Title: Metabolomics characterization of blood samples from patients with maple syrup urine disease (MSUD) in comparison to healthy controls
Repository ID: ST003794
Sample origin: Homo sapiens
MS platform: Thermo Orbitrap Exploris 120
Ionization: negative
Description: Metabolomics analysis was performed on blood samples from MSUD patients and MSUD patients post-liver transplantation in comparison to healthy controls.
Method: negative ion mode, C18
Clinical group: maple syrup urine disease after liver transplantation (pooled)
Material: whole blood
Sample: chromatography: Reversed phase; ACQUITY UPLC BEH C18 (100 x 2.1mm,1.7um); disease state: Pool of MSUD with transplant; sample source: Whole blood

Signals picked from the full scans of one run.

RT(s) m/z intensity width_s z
135 376.2562 5.9e4 2 -
135 84.8004 5.2e4 3 -
135 239.0597 5.0e5 4 -
135 482.3488 4.6e5 3 1
135 199.1340 1.1e5 4 -
135 422.3277 9.0e4 2 -
135 313.2750 6.1e4 10 -
135 309.2436 5.7e4 6 -
135 447.3121 5.6e4 6 -
135 211.9292 5.2e4 3 -
135 708.5980 5.1e4 2 -
136 526.2943 5.9e5 5 1
136 839.5637 3.5e5 16 -
136 299.2017 2.4e5 3 -
136 223.0283 2.0e5 4 -
136 342.1992 1.4e5 4 -
136 468.3331 1.0e5 2 -
136 824.5445 8.7e4 10 -
136 570.3415 7.4e4 3 -
136 809.5169 3.5e5 13 -
136 564.3444 2.5e5 2 1
136 489.3587 1.4e5 6 -
136 315.2350 1.3e5 2 -
136 485.3849 1.3e5 4 -
136 367.2313 1.2e5 6 -
136 443.3166 1.0e5 4 -
136 377.2524 9.4e4 2 -
136 439.2732 5.7e4 8 -
136 473.2827 3.9e5 3 1
136 450.2628 2.4e5 4 -
136 307.1950 2.1e5 3 -
136 435.2956 1.4e5 25 -
136 240.0592 7.6e4 4 -
136 528.3543 6.8e4 11 -
136 346.1773 6.1e4 1 -
137 660.3498 9.1e4 4 -
137 555.4420 9.0e4 18 -
137 303.9611 6.0e4 6 -
137 393.3015 6.0e4 6 -
137 117.0202 5.4e4 5 -
137 564.3309 7.1e5 3 1
137 838.5603 6.9e5 17 -
137 571.2890 5.7e5 3 1
137 337.2056 3.3e5 2 1
137 581.3209 1.3e5 3 -
137 383.2419 1.3e5 4 -
137 77.3688 1.2e5 3 -
137 783.5013 1.0e5 11 -
137 504.3096 8.0e4 2 -
137 646.3342 6.8e4 3 -
137 109.0156 6.7e4 50 -
137 826.5968 6.6e4 13 -
137 825.5478 5.6e4 4 -
137 445.2958 5.0e4 2 -
137 77.2573 3.7e5 3 -
137 267.2330 2.8e5 3 1
137 187.0976 2.3e5 5 -
137 671.2678 1.8e5 3 1
137 77.5878 1.3e5 3 -
137 765.2480 1.3e5 3 1
137 118.0365 1.0e5 32 -
137 85.2496 9.4e4 3 -
137 75.7000 6.8e4 3 -
137 961.4818 6.3e4 1 -
137 68.0016 5.3e4 7 -
137 553.4110 5.0e4 5 -
137 433.2573 2.0e5 3 1
137 608.3571 1.8e5 2 -
137 432.2612 1.0e5 2 -
137 369.3010 8.6e4 11 -
137 554.3019 5.6e4 3 -
137 176.9500 5.1e4 4 -
138 171.1027 6.5e5 4 1
138 379.2449 1.9e5 6 -
138 157.1234 1.8e5 5 -
138 379.2524 1.7e5 3 -
138 453.3587 9.2e4 8 -
138 770.2494 9.1e4 3 -
138 466.3620 8.3e4 10 -
138 283.2432 8.3e4 2 -
138 598.3083 5.7e4 3 -
138 78.9189 7.0e5 11 -
138 599.5006 2.0e5 17 -
138 431.3170 1.6e5 4 1
138 239.2017 1.3e5 6 -
138 720.4459 6.9e4 4 -
138 496.2682 1.8e5 3 -
138 347.2262 1.4e5 4 -
138 415.3219 1.4e5 2 -
138 802.5966 1.3e5 13 -
138 447.1343 5.7e4 4 -
138 439.3430 3.1e5 4 1
138 597.3047 1.8e5 4 -
138 855.5950 1.8e5 12 -
138 419.3168 1.0e5 8 -
138 143.9915 7.7e4 26 -
138 764.5146 7.0e4 5 -
138 174.0020 6.3e4 8 -
138 475.3430 5.5e4 3 -
138 173.0819 5.4e4 5 -
138 697.3569 5.3e4 1 -
138 725.3226 5.3e4 3 -
139 293.2486 1.1e5 3 -
139 381.2470 1.0e5 5 -
139 502.3387 8.9e4 3 -
139 590.3464 7.4e4 7 -
139 483.2731 7.4e4 3 -
139 673.4814 6.4e4 5 -
139 890.5761 5.0e4 2 -
139 522.2839 5.4e5 4 -
139 381.2318 1.9e5 3 -
139 592.3257 7.4e4 4 -
139 438.2619 6.7e4 2 -
139 354.2190 6.0e4 2 -
139 265.2173 5.6e4 3 -
139 345.2820 5.2e4 12 -
139 604.3625 2.5e5 4 1
139 509.2886 1.1e5 3 -
139 566.3099 8.1e4 3 -
139 204.0176 5.6e4 8 -
139 502.2942 2.7e5 3 -
139 596.5261 2.0e5 18 -
139 480.2734 1.7e5 4 -
139 449.3274 7.6e4 5 -
139 753.5632 5.3e4 7 -
139 373.2750 5.1e4 2 -
140 478.2593 2.4e5 4 1
140 353.2156 2.3e5 4 -
140 285.2435 1.4e5 4 -
140 523.2873 1.3e5 4 -
140 950.6102 6.0e4 5 -
140 415.2636 4.7e5 3 1
140 489.2776 3.7e5 3 1
140 650.4041 1.4e5 3 1
140 517.3900 1.2e5 17 -
140 788.5064 1.1e5 6 1
140 451.2405 7.1e4 2 -
140 376.1880 5.3e4 2 -
140 112.9856 2.1e5 39 -
140 494.2890 2.0e5 3 1
140 409.2362 2.0e5 4 1
140 425.2581 1.2e5 2 -
140 431.2263 1.1e5 4 -
140 412.3434 1.1e5 4 -
140 594.3416 8.7e4 6 -
140 515.1890 8.3e4 4 -
140 121.0314 5.8e4 2 -
140 541.2045 5.7e4 3 -
140 648.3522 5.4e4 2 -
141 788.5446 2.8e5 10 1
141 385.2361 2.7e5 2 1
141 607.4732 2.0e5 2 1
141 441.2794 2.0e5 3 1
141 504.2750 1.6e5 3 -
141 635.5077 1.5e5 2 1
141 75.8085 1.2e5 1 -
141 333.2264 9.4e4 1 -
141 371.2203 8.8e4 3 -
141 503.2976 8.6e4 3 -
141 407.2648 8.6e4 4 -
141 285.2710 8.1e4 12 -
141 649.5236 8.0e4 3 -
141 574.3964 6.7e4 5 -
141 872.5860 5.5e4 5 -
141 377.2729 7.0e5 26 1
141 408.2611 6.6e5 3 1
141 854.5916 3.5e5 14 -
141 463.3431 2.9e5 5 1
141 465.3586 2.4e5 16 -
141 321.2107 1.4e5 2 -
141 859.5345 1.3e5 11 -
141 520.3045 1.1e5 4 -
141 423.2732 1.1e5 2 -
141 535.4005 1.0e5 5 -
141 381.2602 1.0e5 5 -
141 597.5296 9.3e4 14 -
141 526.3386 8.7e4 3 -
141 713.3520 5.9e4 2 -
141 940.5356 5.5e4 1 -
141 630.3777 5.4e4 1 -
141 471.3485 5.1e4 4 -
141 353.3062 2.1e5 8 -
141 339.2329 1.1e5 4 -
141 351.2211 9.3e4 2 -
141 460.2836 7.7e4 4 -
141 388.2106 7.3e4 3 -
141 664.4197 4.9e5 3 1
141 833.5187 4.3e5 9 -
141 351.2905 3.0e5 4 -
141 870.6138 2.4e5 15 -
141 360.1930 1.4e5 2 -
141 435.2518 1.2e5 3 -
141 856.5985 7.2e4 8 -
141 117.0200 5.1e4 2 -
141 352.2857 5.1e4 2 -
142 445.3324 6.9e5 6 1
142 458.3489 5.5e5 2 1
142 380.2571 4.1e5 7 -
142 398.3277 1.1e5 3 -
142 444.3331 1.1e5 3 -
142 709.6106 9.1e4 19 -
142 435.2728 9.1e4 4 -
142 85.0295 5.8e4 16 -
142 777.5529 5.6e4 5 -
142 395.3895 5.4e4 11 -
142 359.2414 1.2e5 4 -
142 508.3281 1.1e5 4 -
142 410.3277 1.0e5 4 -
142 871.5818 9.4e4 9 -
142 395.2653 7.2e4 13 -
142 383.3168 7.1e4 5 -
142 737.5319 5.9e4 4 -
142 489.3231 5.7e4 10 -
142 335.2205 5.2e4 1 -
142 600.4119 1.9e5 2 1
142 470.3488 1.5e5 2 -
142 860.5379 8.9e4 14 -
142 352.2938 8.2e4 4 -
142 519.3482 6.3e4 14 -
143 239.0597 3.5e5 4 -
143 670.3940 1.4e5 2 -
143 424.3433 1.2e5 3 -
143 306.1348 1.0e5 3 -
143 312.8230 5.6e4 4 -
143 358.2419 2.9e5 5 -
143 684.4092 2.1e5 4 1
143 464.2785 1.7e5 4 -
143 421.3325 1.6e5 5 -
143 638.3308 1.5e5 4 -
143 622.3726 1.4e5 4 -
143 69.8081 1.4e5 2 -
143 583.4730 1.1e5 1 -
143 409.3324 9.0e4 7 -
143 490.2940 8.3e4 4 -
143 240.0593 7.7e4 2 -
143 177.0383 6.3e4 8 -
143 181.0718 5.7e4 2 -
143 736.4928 3.8e5 9 1
143 413.2910 1.9e5 4 -
143 842.5825 1.3e5 8 -
143 752.5572 1.2e5 30 1
143 115.0208 1.2e5 14 -
143 319.2279 1.1e5 4 -
143 589.4473 9.5e4 7 -
143 634.3726 9.1e4 6 -
143 377.2100 7.2e4 2 -
143 871.6166 6.5e4 9 -
143 533.3849 5.0e4 2 -
144 636.3497 6.0e5 3 1
144 384.2614 5.3e5 3 1
144 361.2360 4.8e5 3 1
144 559.4733 3.3e5 2 1
144 511.4005 2.7e5 12 1
144 582.3415 2.6e5 4 -
144 530.3021 2.3e5 3 1
144 774.5652 2.1e5 1 1
144 626.2769 1.9e5 2 -
144 325.2386 1.6e5 3 -
144 625.5236 1.5e5 2 1
144 455.1950 1.4e5 4 -
144 504.3096 1.3e5 2 -
144 518.2891 1.0e5 3 -
144 731.3074 1.0e5 3 1
144 492.3776 9.4e4 5 -
144 712.4924 9.1e4 6 -
144 550.3152 8.8e4 8 -
144 638.3675 8.7e4 2 -
144 383.2648 7.6e4 2 -
144 662.3665 7.5e4 5 -
144 800.5448 7.4e4 9 -
144 481.3534 6.6e4 3 -
144 648.3882 6.5e4 8 -
144 778.5966 6.5e4 1 -
144 840.5762 6.7e5 10 -
144 480.3097 6.0e5 4 1
144 557.3209 5.6e5 4 1
144 538.4196 5.0e5 4 -
144 341.2505 2.5e5 3 -
144 611.5078 2.3e5 3 1
144 652.3234 1.4e5 3 -
144 568.3257 1.4e5 4 -
144 399.2740 1.2e5 3 -
144 724.5289 1.1e5 8 -
144 730.3085 9.6e4 2 -
144 552.2039 9.4e4 4 -
144 827.5635 9.3e4 12 -
144 793.5585 8.8e4 12 -
144 293.1757 8.4e4 5 -
144 121.0314 8.0e4 3 -
144 381.3375 8.0e4 4 -
144 456.1928 7.9e4 2 -
144 227.0148 7.4e4 27 -
144 117.0197 6.5e4 8 -
144 409.2647 5.5e4 2 -
144 68.9957 5.4e4 4 -
144 591.4632 2.5e5 14 -
144 534.2814 1.6e5 4 -
144 803.6004 1.1e5 4 1
144 606.3415 8.4e4 4 -
144 395.2469 7.3e4 2 -
144 213.1860 5.7e4 2 -
144 566.3465 4.9e5 4 1
144 947.6104 1.6e5 2 -
144 666.3623 1.0e5 5 -
144 513.4163 9.1e4 7 -
144 843.4855 6.5e4 5 -
144 429.2793 5.8e4 2 -
144 574.4558 5.7e4 5 -
144 165.0193 5.4e4 2 -
144 68.0016 5.4e4 8 -
145 841.5799 4.3e5 8 -
145 468.3777 2.7e5 6 -
145 389.2827 2.2e5 4 -
145 652.3834 1.4e5 4 -
145 792.5551 1.3e5 13 -
145 495.2731 8.1e4 2 -
145 482.7562 7.1e4 5 -
145 477.3587 6.8e4 9 -
145 128.9604 6.4e4 8 -
145 300.2626 2.1e5 4 -
145 560.2972 1.1e5 3 -
145 391.2814 1.0e5 4 -
145 805.4391 9.5e4 2 -
145 921.4978 9.1e4 5 -
145 609.4737 8.8e4 6 -
145 576.3308 8.1e4 7 -
145 115.0400 7.0e4 4 -
145 860.4927 6.9e4 2 -
145 681.5789 6.9e4 12 -
145 578.2195 6.5e4 2 -
145 524.2775 2.0e5 4 -
145 133.0314 1.2e5 21 -
145 87.0087 9.9e4 26 -
145 346.1774 9.1e4 2 -
145 397.3323 8.7e4 9 -
145 306.1096 7.3e4 2 -
145 510.3438 7.1e4 9 -
145 531.3734 5.7e4 4 -
145 447.3481 3.6e5 8 1
145 333.2647 3.4e5 3 1
145 763.5970 2.3e5 13 1
145 707.5945 2.2e5 18 -
145 315.2542 1.9e5 3 -
145 742.4443 1.6e5 2 -
145 532.3050 1.2e5 4 -
145 343.2662 9.7e4 4 -
145 80.0016 9.3e4 2 -
145 564.3441 8.0e4 3 -
145 610.3725 7.1e4 5 -
145 873.4960 6.7e4 3 -
145 405.2840 5.9e4 3 -
145 680.3778 5.6e4 2 -
146 914.5034 1.0e5 8 -
146 393.2939 8.3e4 26 -
146 407.3010 7.3e4 2 -
146 566.4506 6.6e4 4 -
146 602.4277 2.5e5 8 1
146 530.3699 1.7e5 7 -
146 729.3833 1.5e5 3 1
146 726.4562 1.0e5 4 -
146 759.4451 8.1e4 5 -
146 697.3574 8.0e4 3 -
146 319.2491 7.0e4 4 -
146 806.4437 5.3e4 2 -
146 201.0420 5.2e4 3 -
146 439.2732 5.2e4 3 -
146 639.3572 1.2e5 3 -
146 680.4145 1.1e5 6 -
146 327.2906 1.0e5 5 -
146 775.5968 1.0e5 15 -
146 481.3008 8.8e4 4 -
146 411.2732 8.8e4 4 -
146 353.3425 8.1e4 8 -
146 525.2802 6.5e4 2 -
146 666.3990 5.8e4 4 -
146 339.2905 5.6e4 4 -
146 345.2646 5.6e4 3 -
146 316.9790 5.1e4 2 -
146 226.1279 4.9e4 2 -
147 640.3468 2.6e5 4 1
147 367.2440 8.5e4 21 -
147 686.4769 5.8e4 5 -
147 295.2643 3.4e5 4 1
147 359.2803 2.0e5 4 -
147 842.4826 1.4e5 7 -
147 565.4475 1.1e5 14 -
147 772.5131 7.5e4 4 -
147 706.3938 6.9e4 5 -
147 474.3672 6.0e4 5 -
147 538.3516 3.1e5 2 1
147 494.3934 1.1e5 11 -
147 469.3900 1.1e5 2 -
147 636.3881 9.4e4 8 -
147 737.5305 7.6e4 7 -
147 250.1449 7.2e4 3 -
147 122.0234 6.4e4 3 -
147 457.3171 6.2e4 4 -
147 776.5502 1.5e5 9 -
147 789.4447 1.1e5 2 -
147 786.4689 1.0e5 2 -
